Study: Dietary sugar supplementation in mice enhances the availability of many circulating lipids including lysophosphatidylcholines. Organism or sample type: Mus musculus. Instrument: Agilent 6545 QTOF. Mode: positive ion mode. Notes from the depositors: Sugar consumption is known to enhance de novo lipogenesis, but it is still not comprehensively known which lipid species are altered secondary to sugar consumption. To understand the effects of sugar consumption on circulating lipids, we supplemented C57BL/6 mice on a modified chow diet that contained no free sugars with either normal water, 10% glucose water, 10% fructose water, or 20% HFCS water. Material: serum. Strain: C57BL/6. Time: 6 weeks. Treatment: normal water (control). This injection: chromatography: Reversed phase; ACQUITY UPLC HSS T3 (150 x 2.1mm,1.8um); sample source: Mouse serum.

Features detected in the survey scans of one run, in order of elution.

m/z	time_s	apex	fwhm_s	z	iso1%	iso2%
298.3	493	7.3e2	12	-	-	-
660.5	495	3.1e2	7	-	-	-
755.5	496	3.0e2	4	-	-	-
408.4	497	3.9e2	6	-	-	-
228.2	497	3.3e2	3	-	-	-
270.3	497	1.1e3	7	-	-	-
496.4	498	5.6e2	7	-	-	-
734.0	498	4.5e2	5	-	-	-
733.5	498	4.0e2	4	-	-	-
564.6	498	2.8e2	5	-	-	-
748.8	499	6.7e2	6	-	-	-
678.5	500	3.0e2	8	-	-	-
528.4	500	2.9e2	5	-	-	-
711.5	503	5.0e2	7	-	-	-
572.4	503	3.7e2	8	-	-	-
712.0	504	5.4e2	3	-	-	-
1320.7	504	3.6e2	5	-	-	-
748.8	504	7.6e2	3	-	-	-
610.8	504	3.3e2	17	-	-	-
864.5	506	3.5e2	30	-	-	-
678.5	506	2.8e2	2	-	-	-
690.0	507	7.2e2	8	-	-	-
452.4	507	4.5e2	6	-	-	-
484.4	507	3.1e2	4	-	-	-
748.8	507	8.5e2	2	-	-	-
892.5	507	3.5e2	38	-	-	-
689.5	508	7.6e2	7	-	-	-
848.5	508	5.1e2	26	-	-	-
616.5	508	2.8e2	7	-	-	-
236.9	509	3.0e2	7	-	-	-
748.8	511	7.7e2	11	-	-	-
792.8	511	7.6e2	2	-	-	-
563.6	511	7.5e2	68	-	-	-
667.5	513	9.8e2	8	-	-	-
466.4	513	3.2e2	4	-	-	-
668.0	514	6.5e2	6	-	-	-
564.6	514	3.5e2	11	-	-	-
660.8	514	3.9e2	26	-	-	-
632.8	515	2.8e2	5	-	-	-
646.0	517	7.9e2	8	-	-	-
716.4	517	4.5e2	3	-	-	-
572.4	518	3.5e2	15	-	-	-
610.8	518	3.4e2	6	-	-	-
588.8	518	3.0e2	4	-	-	-
645.5	519	1.1e3	7	1	45	-
412.9	519	4.3e2	55	-	-	-
408.3	519	2.8e2	3	-	-	-
1012.7	520	3.4e2	12	-	-	-
908.6	521	2.8e2	5	-	-	-
623.5	522	1.1e3	7	1	52	-
624.0	522	8.2e2	6	-	-	-
952.6	522	2.7e2	4	-	-	-
398.4	522	8.2e2	20	-	-	-
1188.7	522	2.8e2	3	-	-	-
528.4	523	3.9e2	14	-	-	-
1034.7	523	2.8e2	5	-	-	-
716.4	524	3.8e2	19	-	-	-
672.4	525	3.3e2	4	-	-	-
214.9	526	3.5e2	5	-	-	-
456.8	526	3.3e2	12	-	-	-
601.4	527	1.1e3	7	1	38	-
601.9	527	7.2e2	8	-	-	-
864.5	527	3.4e2	3	-	-	-
468.3	527	3.2e2	4	-	-	-
326.3	530	1.5e3	6	-	-	-
836.8	530	3.9e2	82	-	-	-
748.8	530	6.7e2	7	-	-	-
908.6	530	2.8e2	2	-	-	-
610.8	531	3.5e2	27	-	-	-
660.8	531	4.7e2	27	-	-	-
434.8	532	4.2e2	37	-	-	-
579.9	533	7.5e2	6	-	-	-
579.4	533	1.1e3	6	-	-	-
770.8	533	1.0e3	380	-	-	-
1166.7	533	3.5e2	7	-	-	-
528.4	534	4.4e2	6	-	-	-
1122.7	534	3.5e2	6	-	-	-
672.4	534	3.0e2	6	-	-	-
228.2	535	1.2e3	5	-	-	-
632.8	535	3.8e2	19	-	-	-
211.2	535	3.5e2	2	-	-	-
408.3	535	1.3e3	6	-	-	-
193.2	535	4.7e2	2	-	-	-
554.2	536	1.3e3	6	1	46	-
223.1	536	6.0e2	5	-	-	-
487.4	536	5.4e2	8	-	-	-
458.4	536	5.1e2	7	-	-	-
556.2	536	4.4e2	7	-	-	-
424.3	536	3.2e2	4	-	-	-
371.1	536	1.4e3	7	1	34	26
355.1	536	3.6e2	3	-	-	-
409.3	537	3.5e2	4	-	-	-
572.4	537	3.2e2	9	-	-	-
557.4	538	1.0e3	7	-	-	-
434.8	539	4.3e2	18	-	-	-
456.8	539	3.3e2	9	-	-	-
557.9	540	6.8e2	8	-	-	-
597.4	542	5.3e2	6	-	-	-
848.5	543	4.3e2	59	-	-	-
748.8	544	6.9e2	13	-	-	-
535.9	544	5.0e2	5	-	-	-
1144.7	544	3.9e2	49	-	-	-
1012.7	544	3.3e2	25	-	-	-
1052.8	544	2.8e2	2	-	-	-
529.4	545	5.4e2	7	-	-	-
616.5	545	3.1e2	6	-	-	-
535.4	545	1.1e3	6	-	-	-
672.4	545	3.2e2	5	-	-	-
572.4	546	4.9e2	12	-	-	-
1122.7	546	2.9e2	9	-	-	-
574.4	546	9.4e2	6	-	-	-
528.4	546	3.6e2	28	-	-	-
1166.7	547	3.4e2	13	-	-	-
792.8	548	7.4e2	44	-	-	-
836.8	548	4.6e2	37	-	-	-
257.3	548	4.4e2	61	-	-	-
484.4	549	4.0e2	5	-	-	-
598.5	549	3.1e2	4	-	-	-
716.4	550	4.1e2	15	-	-	-
513.9	550	3.3e2	6	-	-	-
1008.7	550	3.0e2	4	-	-	-
513.4	551	7.1e2	8	-	-	-
660.7	553	3.4e2	13	-	-	-
964.7	556	4.0e2	5	-	-	-
491.4	556	5.0e2	5	-	-	-
431.2	557	3.6e2	3	-	-	-
1012.7	557	3.5e2	6	-	-	-
1122.7	557	2.9e2	11	-	-	-
726.8	558	4.0e2	34	-	-	-
265.3	558	3.3e2	6	-	-	-
214.9	558	4.1e2	6	-	-	-
892.5	558	3.4e2	25	-	-	-
792.8	559	7.7e2	4	-	-	-
748.8	559	7.3e2	7	-	-	-
682.8	559	2.9e2	5	-	-	-
224.9	560	3.7e2	5	-	-	-
572.4	560	3.4e2	10	-	-	-
678.5	560	4.1e2	16	-	-	-
748.8	562	6.8e2	6	-	-	-
920.7	562	5.0e2	6	-	-	-
610.8	562	4.0e2	7	-	-	-
236.9	562	3.4e2	20	-	-	-
792.8	563	8.2e2	24	-	-	-
858.7	563	3.5e2	7	-	-	-
469.4	564	4.3e2	5	-	-	-
1166.7	565	3.2e2	21	-	-	-
456.8	565	3.1e2	4	-	-	-
265.3	565	2.8e2	4	-	-	-
430.4	566	1.4e3	7	-	-	-
198.2	566	5.3e2	7	-	-	-
672.4	567	2.8e2	12	-	-	-
266.2	567	3.8e2	5	-	-	-
228.2	568	1.3e3	7	-	-	-
221.2	568	6.2e2	5	-	-	-
193.2	568	5.9e2	7	-	-	-
175.1	568	4.5e2	4	-	-	-
211.2	568	4.4e2	6	-	-	-
408.3	569	1.8e3	7	1	30	-
487.4	569	1.3e3	6	-	-	-
430.4	569	9.8e2	3	1	44	-
424.3	569	8.5e2	6	-	-	-
250.2	569	6.4e2	7	-	-	-
244.2	569	5.0e2	6	-	-	-
554.3	569	4.4e2	6	-	-	-
163.1	569	3.2e2	4	-	-	-
540.3	570	8.3e2	5	-	-	-
748.8	570	6.5e2	5	-	-	-
226.2	570	4.3e2	4	-	-	-
510.4	570	3.0e2	2	-	-	-
488.5	570	4.4e2	5	-	-	-
876.7	570	3.8e2	5	-	-	-
1122.7	570	2.9e2	5	-	-	-
334.3	571	6.8e2	6	-	-	-
453.2	571	5.0e2	7	-	-	-
1034.7	572	3.0e2	4	-	-	-
748.8	572	5.8e2	2	-	-	-
610.8	573	3.5e2	8	-	-	-
704.5	573	3.3e2	10	-	-	-
858.7	573	3.2e2	10	-	-	-
572.4	574	3.9e2	19	-	-	-
484.4	574	3.5e2	18	-	-	-
738.5	574	5.0e2	5	-	-	-
703.5	574	4.1e2	8	-	-	-
716.4	574	3.5e2	20	-	-	-
724.4	575	5.8e2	7	1	67	-
257.3	575	3.4e2	20	-	-	-
832.6	575	5.0e2	2	1	58	-
681.5	575	3.7e2	8	-	-	-
456.8	575	3.5e2	26	-	-	-
748.8	576	6.9e2	2	-	-	-
1012.7	576	4.0e2	17	-	-	-
682.8	576	3.4e2	3	-	-	-
236.9	576	3.3e2	8	-	-	-
924.8	576	3.2e2	12	-	-	-
832.6	577	5.3e2	4	1	55	-
528.4	577	3.7e2	9	-	-	-
423.3	577	3.2e2	3	-	-	-
434.8	578	4.5e2	32	-	-	-
610.8	580	3.0e2	6	-	-	-
1034.7	580	3.3e2	5	-	-	-
748.8	581	5.9e2	5	-	-	-
836.8	582	4.1e2	17	-	-	-
334.3	582	3.6e2	5	-	-	-
748.8	584	5.4e2	6	-	-	-
448.4	584	3.9e2	4	-	-	-
484.4	584	3.2e2	4	-	-	-
788.6	584	5.1e2	6	-	-	-
704.5	585	3.9e2	15	-	-	-
716.4	585	2.9e2	6	-	-	-
540.3	586	4.6e2	6	-	-	-
892.5	586	3.8e2	20	-	-	-
453.2	586	3.6e2	6	-	-	-
726.8	587	3.4e2	19	-	-	-
724.4	588	1.5e3	6	1	36	-
738.4	588	8.4e2	7	1	42	-
792.8	588	5.9e2	4	-	-	-
659.3	588	5.0e2	10	-	-	-
681.5	588	4.4e2	13	1	65	-
637.3	588	4.2e2	8	-	-	-
654.3	588	1.3e3	7	1	46	-
1012.7	589	3.1e2	6	-	-	-
748.8	592	6.9e2	6	-	-	-
744.6	592	4.5e2	7	-	-	-
748.7	594	5.1e2	6	-	-	-
792.8	595	7.2e2	14	-	-	-
638.0	595	3.3e2	3	-	-	-
704.5	596	3.6e2	8	-	-	-
748.8	597	6.1e2	7	-	-	-
1012.7	599	3.7e2	29	-	-	-
214.9	599	3.5e2	7	-	-	-
298.3	599	4.3e2	4	-	-	-
682.0	599	3.2e2	10	-	-	-
700.5	600	3.8e2	7	-	-	-
924.8	601	2.9e2	16	-	-	-
1144.7	601	3.4e2	12	-	-	-
936.6	602	3.1e2	3	-	-	-
748.8	603	5.0e2	8	-	-	-
660.0	603	4.0e2	19	-	-	-
456.8	604	3.9e2	24	-	-	-
791.6	607	4.2e2	6	-	-	-
792.1	608	5.0e2	3	-	-	-
656.5	608	3.5e2	4	-	-	-
716.4	609	4.5e2	64	-	-	-
563.6	609	6.8e2	7	-	-	-
638.0	609	2.9e2	3	-	-	-
409.3	610	6.5e2	5	-	-	-
431.3	610	6.0e2	4	-	-	-
257.3	610	5.6e2	5	-	-	-
453.3	610	3.6e2	2	-	-	-
848.5	610	4.0e2	31	-	-	-
430.4	611	9.3e2	12	1	35	-
440.4	611	3.2e2	4	-	-	-
458.4	611	8.1e2	6	-	-	-
632.8	611	3.6e2	35	-	-	-
769.5	612	5.7e2	8	-	-	-
770.1	612	5.4e2	4	-	-	-
224.9	612	4.1e2	6	-	-	-
281.3	612	3.4e2	7	-	-	-
770.8	612	1.1e3	8	-	-	-
748.8	612	7.5e2	13	-	-	-
412.9	612	4.8e2	42	-	-	-
295.2	612	4.5e2	3	-	-	-
1166.7	612	3.4e2	14	-	-	-
594.8	613	1.6e3	75	-	-	-
990.7	613	5.3e2	23	-	-	-
1144.7	613	5.0e2	9	-	-	-
279.2	613	4.1e2	8	-	-	-
451.3	613	3.5e2	5	-	-	-
484.4	613	3.4e2	3	-	-	-
250.2	613	2.9e2	7	-	-	-
408.3	613	1.2e3	8	-	-	-
301.2	613	7.6e2	8	-	-	-
214.9	613	6.4e2	12	-	-	-
814.8	613	6.1e2	200	-	-	-
326.3	613	4.4e2	7	-	-	-
266.2	613	3.7e2	4	-	-	-
808.8	613	3.2e2	4	-	-	-
280.3	614	1.5e3	11	-	-	-
792.8	614	9.0e2	13	-	-	-
236.9	614	6.3e2	14	-	-	-
434.8	614	5.5e2	12	-	-	-
257.2	614	5.0e2	2	-	-	-
1122.7	614	4.3e2	10	-	-	-
228.2	614	4.0e2	13	-	-	-
616.8	614	1.3e3	53	-	-	-
305.3	614	7.0e2	8	-	-	-
924.8	614	4.5e2	9	-	-	-
306.3	615	1.2e3	6	-	-	-
302.2	615	6.4e2	10	-	-	-
390.9	615	3.0e2	4	-	-	-
610.8	615	4.7e2	22	-	-	-
565.6	615	4.7e2	6	-	-	-
858.7	615	4.2e2	21	-	-	-
588.8	615	3.7e2	6	-	-	-
726.9	615	3.4e2	10	-	-	-
265.3	616	5.7e2	11	-	-	-
278.2	616	5.5e2	8	-	-	-
523.3	616	3.1e2	2	-	-	-
672.4	617	2.7e2	3	-	-	-
748.0	617	6.4e2	6	-	-	-
892.5	618	3.5e2	18	-	-	-
747.5	618	7.5e2	7	-	-	-
414.4	619	3.3e2	7	-	-	-
804.5	619	4.0e2	46	-	-	-
726.0	621	9.8e2	6	-	-	-
638.0	621	3.7e2	10	-	-	-
725.5	622	1.0e3	7	1	48	-
549.4	622	3.8e2	7	-	-	-
660.0	623	3.2e2	8	-	-	-
892.5	623	2.8e2	3	-	-	-
473.4	624	4.2e2	17	-	-	-
458.4	626	9.1e2	7	-	-	-
748.8	626	5.0e2	5	-	-	-
836.8	627	4.6e2	49	-	-	-
858.7	627	3.1e2	7	-	-	-
440.4	627	3.0e2	7	-	-	-
703.5	627	1.5e3	7	1	49	-
704.0	627	1.2e3	6	-	-	-
682.0	631	1.5e3	7	-	-	-
571.9	633	3.1e2	3	-	-	-
293.3	634	4.4e2	5	-	-	-
592.6	634	3.9e2	6	-	-	-
1012.7	634	3.3e2	19	-	-	-
619.6	635	1.1e3	5	1	48	-
214.9	635	4.0e2	17	-	-	-
610.8	635	3.1e2	6	-	-	-
591.6	637	7.9e2	8	-	-	-
748.7	637	4.2e2	6	-	-	-
725.5	637	4.2e2	8	-	-	-
704.0	637	3.9e2	3	-	-	-
332.3	637	5.8e2	6	-	-	-
456.8	637	3.9e2	23	-	-	-
682.8	637	3.6e2	13	-	-	-
660.0	638	1.7e3	6	1	15	-
304.3	639	3.8e2	4	-	-	-
936.6	639	2.8e2	8	-	-	-
549.9	639	2.7e2	8	-	-	-
257.3	640	3.1e2	5	-	-	-
383.4	641	9.1e2	5	-	-	-
748.7	641	4.6e2	14	-	-	-
423.3	641	8.8e2	5	-	-	-
236.9	642	3.4e2	14	-	-	-
458.4	643	4.6e2	7	-	-	-
704.5	644	3.7e2	4	-	-	-
505.4	644	4.0e2	20	-	-	-
571.9	645	4.8e2	5	-	-	-
610.8	645	4.1e2	8	-	-	-
224.9	646	2.8e2	5	-	-	-
682.8	646	3.5e2	20	-	-	-
682.0	647	3.7e2	5	-	-	-
1212.9	648	3.4e2	5	-	-	-
792.8	648	6.4e2	29	-	-	-
434.8	649	4.2e2	14	-	-	-
632.8	649	3.4e2	6	-	-	-
858.7	649	4.3e2	72	-	-	-
616.5	650	9.8e2	9	-	-	-
748.8	650	4.9e2	15	-	-	-
848.5	650	4.6e2	56	-	-	-
672.4	653	2.8e2	3	-	-	-
593.9	653	1.8e3	7	-	-	-
1168.9	653	4.2e2	5	-	-	-
484.4	655	3.7e2	45	-	-	-
1012.7	655	3.4e2	6	-	-	-
1169.9	655	2.9e2	5	-	-	-
311.3	657	1.4e3	9	-	-	-
591.6	657	3.4e2	5	-	-	-
892.5	657	3.2e2	7	-	-	-
748.8	658	4.5e2	7	-	-	-
704.5	658	4.4e2	13	-	-	-
654.8	659	2.9e2	4	-	-	-
1124.8	659	5.2e2	6	1	66	-
660.0	660	4.3e2	25	-	-	-
682.0	660	4.1e2	11	-	-	-
672.4	660	3.3e2	5	-	-	-
470.4	662	9.2e2	6	-	-	-
224.9	662	2.7e2	3	-	-	-
610.8	663	2.8e2	6	-	-	-
358.3	664	2.9e2	3	-	-	-
319.3	665	7.0e2	5	-	-	-
549.9	666	1.3e3	7	-	-	-
434.8	666	4.3e2	30	-	-	-
704.5	666	3.2e2	11	-	-	-
748.8	667	3.5e2	6	-	-	-
1080.8	668	5.9e2	8	1	63	-
703.5	668	5.8e2	7	-	-	-
655.2	669	6.5e2	6	-	-	-
804.5	669	4.6e2	44	-	-	-
632.8	669	3.4e2	2	-	-	-
412.5	669	3.2e2	7	-	-	-
223.1	670	4.6e2	5	-	-	-
224.9	670	3.2e2	3	-	-	-
638.0	670	4.6e2	5	-	-	-
630.2	671	1.5e3	5	1	40	-
371.1	671	1.2e3	6	1	35	-
657.2	671	3.6e2	3	-	-	-
1012.7	671	3.0e2	17	-	-	-
656.2	671	3.9e2	4	-	-	-
1036.8	672	8.4e2	6	1	60	-
748.8	672	3.9e2	12	-	-	-
880.7	672	3.0e2	3	-	-	-
